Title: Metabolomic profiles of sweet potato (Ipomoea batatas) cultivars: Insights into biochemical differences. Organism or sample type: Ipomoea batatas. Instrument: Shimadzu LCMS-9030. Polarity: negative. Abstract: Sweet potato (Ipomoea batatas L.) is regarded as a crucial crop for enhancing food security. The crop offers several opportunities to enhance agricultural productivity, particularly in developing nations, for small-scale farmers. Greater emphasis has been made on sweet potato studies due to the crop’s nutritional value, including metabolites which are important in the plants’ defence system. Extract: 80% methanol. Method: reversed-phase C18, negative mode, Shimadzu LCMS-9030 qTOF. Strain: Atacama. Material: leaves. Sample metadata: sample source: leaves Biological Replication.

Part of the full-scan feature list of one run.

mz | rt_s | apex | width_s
148.9496 | 30 | 1.1e3 | 2
160.8416 | 30 | 1.1e3 | 1
226.9661 | 30 | 1.8e3 | 2
408.9348 | 30 | 1.1e3 | 1
275.9064 | 30 | 1.5e3 | 2
298.8842 | 30 | 1.3e3 | 2
278.9156 | 30 | 1.1e3 | 1
344.8895 | 30 | 1.0e3 | 2
323.9434 | 30 | 1.0e3 | 1
458.9041 | 30 | 1.0e3 | 1
322.9416 | 30 | 2.6e3 | 2
418.8902 | 30 | 2.3e3 | 2
340.9467 | 30 | 2.1e3 | 2
495.9097 | 30 | 1.7e3 | 2
389.8874 | 30 | 1.5e3 | 2
419.8918 | 30 | 1.4e3 | 2
324.9394 | 30 | 1.4e3 | 1
304.9097 | 30 | 1.3e3 | 3
390.8905 | 30 | 1.2e3 | 1
392.9135 | 30 | 1.2e3 | 1
382.9243 | 30 | 1.2e3 | 2
276.9130 | 30 | 1.1e3 | 1
342.9448 | 30 | 1.0e3 | 3
376.9111 | 31 | 2.9e3 | 2
494.9089 | 31 | 2.4e3 | 2
496.9070 | 31 | 1.8e3 | 2
420.8888 | 31 | 1.5e3 | 2
460.8701 | 31 | 1.5e3 | 2
454.9268 | 31 | 1.4e3 | 2
458.8713 | 31 | 1.4e3 | 2
403.9192 | 31 | 1.4e3 | 3
265.9294 | 31 | 1.3e3 | 2
236.9324 | 31 | 1.3e3 | 2
464.8944 | 31 | 1.2e3 | 2
574.8675 | 31 | 1.2e3 | 2
380.9251 | 31 | 2.7e3 | 2
378.9085 | 31 | 2.3e3 | 2
506.8832 | 31 | 1.8e3 | 1
361.9441 | 31 | 1.7e3 | 2
654.8860 | 31 | 1.4e3 | 2
462.8959 | 31 | 1.3e3 | 2
416.8932 | 31 | 1.1e3 | 1
289.9488 | 31 | 1.1e3 | 1
492.8910 | 31 | 1.0e3 | 2
558.9073 | 31 | 2.2e3 | 1
377.9123 | 31 | 1.5e3 | 2
787.8714 | 31 | 1.5e3 | 1
417.8932 | 31 | 1.3e3 | 2
503.8710 | 31 | 1.2e3 | 2
846.8565 | 31 | 1.0e3 | 1
616.8997 | 31 | 9.9e2 | 1
359.9458 | 31 | 4.2e3 | 2
514.9043 | 31 | 3.9e3 | 2
541.9037 | 31 | 3.7e3 | 2
402.9173 | 31 | 3.5e3 | 3
586.9061 | 31 | 3.5e3 | 1
513.9064 | 31 | 3.1e3 | 1
515.9041 | 31 | 2.3e3 | 2
560.9089 | 31 | 2.1e3 | 1
759.8752 | 31 | 1.8e3 | 1
234.9353 | 31 | 1.8e3 | 2
656.8840 | 31 | 1.6e3 | 1
788.8664 | 31 | 1.5e3 | 1
731.8817 | 31 | 1.5e3 | 1
902.8497 | 31 | 1.4e3 | 1
490.8947 | 31 | 1.4e3 | 2
646.8956 | 31 | 1.3e3 | 1
655.8873 | 31 | 1.3e3 | 2
732.8804 | 31 | 1.3e3 | 1
674.8884 | 31 | 1.3e3 | 1
702.8848 | 31 | 1.3e3 | 1
761.8727 | 31 | 1.2e3 | 1
657.8858 | 31 | 1.2e3 | 1
901.8495 | 31 | 1.1e3 | 1
703.8860 | 31 | 9.8e2 | 1
516.9000 | 31 | 3.1e3 | 2
628.8875 | 31 | 2.3e3 | 2
627.8887 | 31 | 1.8e3 | 1
874.8474 | 31 | 1.7e3 | 1
391.9382 | 31 | 1.2e3 | 1
712.8522 | 32 | 1.5e3 | 1
404.9164 | 32 | 1.5e3 | 2
488.9030 | 32 | 1.3e3 | 2
624.8659 | 32 | 2.2e3 | 1
756.8346 | 32 | 2.2e3 | 2
515.0457 | 32 | 1.6e3 | 2
518.0861 | 32 | 1.2e3 | 2
572.8662 | 32 | 1.0e3 | 2
815.8187 | 32 | 1.0e3 | 1
444.9047 | 32 | 4.5e3 | 1
470.9011 | 32 | 3.3e3 | 1
511.8835 | 32 | 2.3e3 | 1
471.9031 | 32 | 1.7e3 | 1
668.8421 | 32 | 1.5e3 | 1
728.8299 | 32 | 1.4e3 | 2
486.8786 | 32 | 1.0e3 | 1
443.9071 | 32 | 3.9e3 | 1
276.9560 | 32 | 3.8e3 | 2
510.8821 | 32 | 3.7e3 | 1
401.0656 | 32 | 3.5e3 | 2
641.8486 | 32 | 2.3e3 | 1
538.8884 | 32 | 2.2e3 | 1
643.8477 | 32 | 1.8e3 | 1
527.8668 | 32 | 1.5e3 | 1
303.9120 | 32 | 1.2e3 | 2
216.9689 | 32 | 1.0e3 | 3
599.0082 | 32 | 1.0e3 | 1
114.9883 | 33 | 4.5e3 | 3
356.9206 | 33 | 3.8e3 | 1
638.8239 | 33 | 3.6e3 | 1
396.9004 | 33 | 3.4e3 | 1
288.9364 | 33 | 2.7e3 | 4
485.0274 | 33 | 2.4e3 | 1
512.8816 | 33 | 2.0e3 | 1
612.8290 | 33 | 1.8e3 | 1
622.8500 | 33 | 1.7e3 | 1
706.8118 | 33 | 1.7e3 | 1
682.9687 | 33 | 1.3e3 | 1
508.8697 | 33 | 3.3e3 | 1
722.7862 | 33 | 3.0e3 | 1
444.8803 | 33 | 2.8e3 | 1
808.7502 | 33 | 2.2e3 | 1
130.9832 | 33 | 2.0e3 | 2
608.8057 | 33 | 4.4e3 | 1
724.7863 | 33 | 3.7e3 | 1
592.8319 | 33 | 2.5e3 | 2
568.9888 | 33 | 2.5e3 | 1
676.7934 | 33 | 2.2e3 | 1
652.9486 | 33 | 1.3e3 | 1
892.7107 | 33 | 1.2e3 | 1
760.7566 | 33 | 1.1e3 | 1
287.0848 | 33 | 4.3e3 | 2
310.9276 | 33 | 3.7e3 | 1
692.7665 | 33 | 2.9e3 | 1
646.7744 | 33 | 2.0e3 | 1
478.8520 | 33 | 1.7e3 | 2
336.1302 | 33 | 1.6e3 | 3
776.7302 | 33 | 1.5e3 | 1
496.8228 | 33 | 1.4e3 | 1
446.8404 | 33 | 1.4e3 | 1
614.7633 | 33 | 1.3e3 | 1
778.7272 | 33 | 1.2e3 | 1
414.8607 | 33 | 1.2e3 | 2
248.8975 | 33 | 1.1e3 | 1
736.9129 | 33 | 1.0e3 | 1
730.7358 | 33 | 9.8e2 | 1
455.0080 | 33 | 2.8e3 | 2
578.7869 | 33 | 2.2e3 | 2
538.9698 | 33 | 2.1e3 | 2
662.7475 | 33 | 1.8e3 | 1
562.8143 | 33 | 1.8e3 | 1
616.7566 | 33 | 1.5e3 | 1
532.7954 | 33 | 1.4e3 | 2
598.7797 | 33 | 1.2e3 | 1
580.7851 | 33 | 1.2e3 | 1
332.8587 | 33 | 1.1e3 | 1
600.7803 | 33 | 1.0e3 | 1
584.7446 | 33 | 1.0e3 | 1
494.8248 | 34 | 2.5e3 | 2
448.8341 | 34 | 1.5e3 | 1
416.8216 | 34 | 1.5e3 | 1
424.9888 | 34 | 1.3e3 | 2
652.7235 | 34 | 1.3e3 | 1
746.7085 | 34 | 1.2e3 | 1
664.7460 | 34 | 1.1e3 | 1
508.9488 | 34 | 9.9e2 | 1
592.9113 | 34 | 9.8e2 | 1
296.8823 | 34 | 4.3e3 | 2
257.0655 | 34 | 2.4e3 | 1
112.9852 | 34 | 1.9e3 | 2
464.8059 | 34 | 1.7e3 | 2
280.9085 | 34 | 1.6e3 | 2
548.7671 | 34 | 1.4e3 | 1
298.8809 | 34 | 1.1e3 | 2
500.7827 | 34 | 1.1e3 | 1
173.1042 | 34 | 4.4e3 | 3
380.8449 | 34 | 2.9e3 | 2
154.0620 | 34 | 1.9e3 | 3
400.8339 | 34 | 1.8e3 | 2
370.8176 | 34 | 1.5e3 | 2
364.8707 | 34 | 1.5e3 | 2
401.0161 | 34 | 1.5e3 | 3
131.0822 | 34 | 1.2e3 | 2
382.8428 | 34 | 1.0e3 | 1
545.1134 | 34 | 2.8e3 | 2
286.8547 | 34 | 1.5e3 | 2
212.9204 | 34 | 1.4e3 | 2
316.8727 | 34 | 1.1e3 | 2
118.9303 | 34 | 1.3e3 | 2
113.0240 | 35 | 1.5e3 | 5
220.0825 | 35 | 2.4e3 | 4
145.0616 | 35 | 2.1e3 | 3
555.0377 | 35 | 1.5e3 | 2
284.0988 | 35 | 1.4e3 | 2
311.1095 | 35 | 1.0e3 | 3
146.0454 | 35 | 3.4e3 | 5
415.1467 | 35 | 2.9e3 | 3
104.0348 | 35 | 1.4e3 | 3
388.9984 | 35 | 1.3e3 | 1
299.0984 | 35 | 3.1e3 | 7
131.0459 | 35 | 2.6e3 | 2
298.1149 | 35 | 1.5e3 | 1
143.0346 | 35 | 1.3e3 | 5
259.0427 | 35 | 3.5e3 | 1
461.0474 | 35 | 3.1e3 | 2
334.0554 | 35 | 1.6e3 | 1
253.0927 | 35 | 1.4e3 | 7
375.0813 | 35 | 1.3e3 | 2
118.0505 | 35 | 1.2e3 | 2
361.0662 | 36 | 1.8e3 | 1
119.0345 | 36 | 1.4e3 | 5
264.9883 | 36 | 2.9e3 | 3
446.1522 | 36 | 1.9e3 | 2
473.1629 | 36 | 1.7e3 | 2
425.0723 | 36 | 1.4e3 | 3
335.0388 | 36 | 1.4e3 | 1
535.0586 | 36 | 1.3e3 | 1
487.1791 | 36 | 1.1e3 | 1
617.1356 | 36 | 1.1e3 | 2
486.2199 | 36 | 4.5e3 | 2
276.0331 | 36 | 4.4e3 | 3
395.0600 | 36 | 4.3e3 | 2
401.1303 | 36 | 3.3e3 | 3
365.0491 | 36 | 2.4e3 | 2
445.1556 | 36 | 1.6e3 | 2
367.1063 | 36 | 1.4e3 | 2
447.1365 | 36 | 1.4e3 | 1
451.1229 | 36 | 4.5e3 | 6
478.1424 | 36 | 3.1e3 | 5
149.0452 | 36 | 2.9e3 | 7
376.0648 | 36 | 1.7e3 | 2
488.1630 | 36 | 1.5e3 | 4
266.9864 | 36 | 1.5e3 | 3
491.1622 | 36 | 1.1e3 | 2
607.1059 | 37 | 2.1e3 | 4
135.0295 | 37 | 1.9e3 | 5
431.1415 | 37 | 1.3e3 | 3
477.1460 | 37 | 1.2e3 | 3
522.0270 | 37 | 1.2e3 | 3
495.0088 | 37 | 1.2e3 | 3
547.0749 | 37 | 1.1e3 | 5
458.9963 | 37 | 1.7e3 | 11
597.1528 | 37 | 1.2e3 | 2
191.7825 | 37 | 1.1e3 | 2
507.1572 | 37 | 2.6e3 | 4
415.0419 | 37 | 2.4e3 | 6
191.2973 | 37 | 1.9e3 | 3
353.1083 | 37 | 1.1e3 | 5
489.1825 | 37 | 1.6e3 | 4
191.5707 | 37 | 1.4e3 | 4
191.4904 | 37 | 1.0e3 | 3
191.3811 | 37 | 2.2e3 | 6
191.4168 | 37 | 1.7e3 | 3
347.0594 | 37 | 1.5e3 | 3
415.1097 | 37 | 1.1e3 | 4
191.7028 | 37 | 9.8e2 | 3
378.0896 | 38 | 4.1e3 | 7
397.0998 | 38 | 1.4e3 | 6
191.4770 | 38 | 1.2e3 | 4
191.9482 | 38 | 1.2e3 | 7
191.9626 | 38 | 1.1e3 | 11
208.0544 | 38 | 2.4e3 | 6
191.9306 | 38 | 1.1e3 | 9
186.0252 | 38 | 1.0e3 | 6
239.0772 | 38 | 3.2e3 | 9
242.0517 | 38 | 2.2e3 | 6
475.1310 | 38 | 2.0e3 | 5
291.0490 | 38 | 1.5e3 | 6
436.1285 | 38 | 1.4e3 | 4
365.0402 | 38 | 1.3e3 | 3
366.0764 | 38 | 1.0e3 | 5
453.1043 | 39 | 4.0e3 | 6
528.1423 | 39 | 2.3e3 | 6
181.0715 | 39 | 3.2e3 | 8
549.1681 | 39 | 3.1e3 | 4
173.0452 | 39 | 2.0e3 | 7
245.0407 | 39 | 1.2e3 | 6
289.0694 | 39 | 1.1e3 | 7
191.8960 | 39 | 1.0e3 | 11
195.0506 | 39 | 3.5e3 | 6
611.1455 | 39 | 1.4e3 | 14
451.0183 | 39 | 1.3e3 | 7
401.0947 | 39 | 1.2e3 | 6
191.9953 | 39 | 1.1e3 | 8
209.0620 | 39 | 1.1e3 | 2
645.0254 | 39 | 1.0e3 | 6
254.0517 | 39 | 4.4e3 | 6
303.0485 | 39 | 2.7e3 | 6
571.0926 | 39 | 2.4e3 | 11
191.3475 | 39 | 2.1e3 | 5
259.0224 | 39 | 1.6e3 | 8
437.0344 | 39 | 1.4e3 | 11
237.0617 | 39 | 1.4e3 | 7
191.9794 | 39 | 1.1e3 | 9
177.0401 | 39 | 1.1e3 | 15
707.0197 | 39 | 1.3e3 | 9
191.3977 | 39 | 1.2e3 | 3
191.8797 | 39 | 1.2e3 | 9
454.1072 | 39 | 1.0e3 | 4
379.1057 | 40 | 3.6e3 | 4
390.1096 | 40 | 3.3e3 | 4
223.0456 | 40 | 1.2e3 | 7
437.1119 | 40 | 1.0e3 | 3
241.0122 | 40 | 1.8e3 | 4
377.0496 | 40 | 1.6e3 | 7
191.3091 | 40 | 1.4e3 | 2
228.9938 | 40 | 1.1e3 | 5
666.9705 | 40 | 1.0e3 | 3
601.1751 | 40 | 1.0e3 | 6
226.9964 | 40 | 3.0e3 | 6
142.9983 | 40 | 2.0e3 | 7
101.0240 | 40 | 1.7e3 | 11
273.0381 | 40 | 1.3e3 | 16
191.2147 | 40 | 1.3e3 | 1
423.0745 | 40 | 1.1e3 | 2
289.0304 | 41 | 3.2e3 | 15
452.9679 | 41 | 2.0e3 | 5
134.0173 | 41 | 2.1e3 | 6
254.0153 | 41 | 1.4e3 | 6
129.0189 | 41 | 3.5e3 | 12
454.9735 | 41 | 1.0e3 | 4
219.0145 | 41 | 3.3e3 | 8
534.9507 | 41 | 1.2e3 | 2
326.9809 | 41 | 3.0e3 | 17
644.9887 | 41 | 1.2e3 | 5
550.9310 | 41 | 1.0e3 | 6
191.3118 | 42 | 1.4e3 | 5
824.8695 | 42 | 1.4e3 | 6
103.0033 | 42 | 1.4e3 | 7
682.9487 | 42 | 1.3e3 | 4
329.9270 | 42 | 1.1e3 | 8
496.9149 | 42 | 2.7e3 | 8
364.9003 | 42 | 2.4e3 | 9
547.0384 | 42 | 2.1e3 | 10
191.3662 | 42 | 1.1e3 | 1
846.8430 | 42 | 1.0e3 | 3
462.8712 | 42 | 1.3e3 | 7
415.0055 | 42 | 1.3e3 | 10
400.9537 | 42 | 1.3e3 | 9
362.9974 | 43 | 3.0e3 | 9
594.8843 | 43 | 2.7e3 | 7
726.8984 | 43 | 1.3e3 | 7
145.0139 | 43 | 2.8e3 | 7
688.9423 | 43 | 2.5e3 | 6
433.0029 | 43 | 2.4e3 | 8
498.9165 | 43 | 1.1e3 | 7
112.0116 | 43 | 1.7e3 | 8
650.9867 | 43 | 2.4e3 | 6
710.9205 | 43 | 1.2e3 | 7
692.8553 | 43 | 1.0e3 | 6
556.9292 | 43 | 4.3e3 | 7
578.9059 | 43 | 2.0e3 | 7
480.9385 | 43 | 2.0e3 | 8
423.0412 | 43 | 1.6e3 | 13
374.9976 | 43 | 1.0e3 | 7
446.8919 | 43 | 1.0e3 | 7
407.0168 | 44 | 1.0e3 | 2
672.9634 | 44 | 1.9e3 | 6
540.9496 | 44 | 2.6e3 | 7
460.9585 | 44 | 1.8e3 | 8
542.9456 | 44 | 1.1e3 | 5
635.0079 | 44 | 1.3e3 | 6
808.8931 | 44 | 1.2e3 | 2
326.9437 | 45 | 4.1e3 | 9
435.9588 | 45 | 4.0e3 | 8
502.9869 | 45 | 1.2e3 | 7
444.9764 | 45 | 1.2e3 | 7
391.0683 | 45 | 1.1e3 | 13
443.9794 | 45 | 1.1e3 | 7
473.9147 | 45 | 2.6e3 | 8
422.0432 | 45 | 1.6e3 | 12
310.9689 | 45 | 1.8e3 | 11
288.9875 | 45 | 1.5e3 | 10
348.9238 | 45 | 1.3e3 | 9
436.9999 | 45 | 1.0e3 | 6
134.0470 | 46 | 1.4e3 | 12
243.0620 | 46 | 1.3e3 | 6
365.0731 | 46 | 1.1e3 | 2
513.1154 | 46 | 2.2e3 | 16
441.0757 | 46 | 1.4e3 | 3
565.0487 | 46 | 1.4e3 | 14
406.0289 | 46 | 1.3e3 | 2
318.0581 | 47 | 1.4e3 | 17
175.0245 | 47 | 1.2e3 | 8
586.0485 | 47 | 1.2e3 | 12
413.0939 | 47 | 1.6e3 | 5
281.0513 | 47 | 1.3e3 | 14
405.0631 | 47 | 3.4e3 | 18
221.0300 | 47 | 1.5e3 | 8
443.0188 | 47 | 1.1e3 | 4
187.0248 | 48 | 1.4e3 | 7
459.1361 | 48 | 1.9e3 | 6
147.0295 | 48 | 3.5e3 | 10
431.1046 | 48 | 3.3e3 | 10
319.0072 | 48 | 1.2e3 | 14
347.0393 | 49 | 1.8e3 | 5
282.0849 | 49 | 1.1e3 | 6
337.0450 | 49 | 1.1e3 | 6
441.0723 | 49 | 1.0e3 | 2
117.0189 | 49 | 3.0e3 | 6
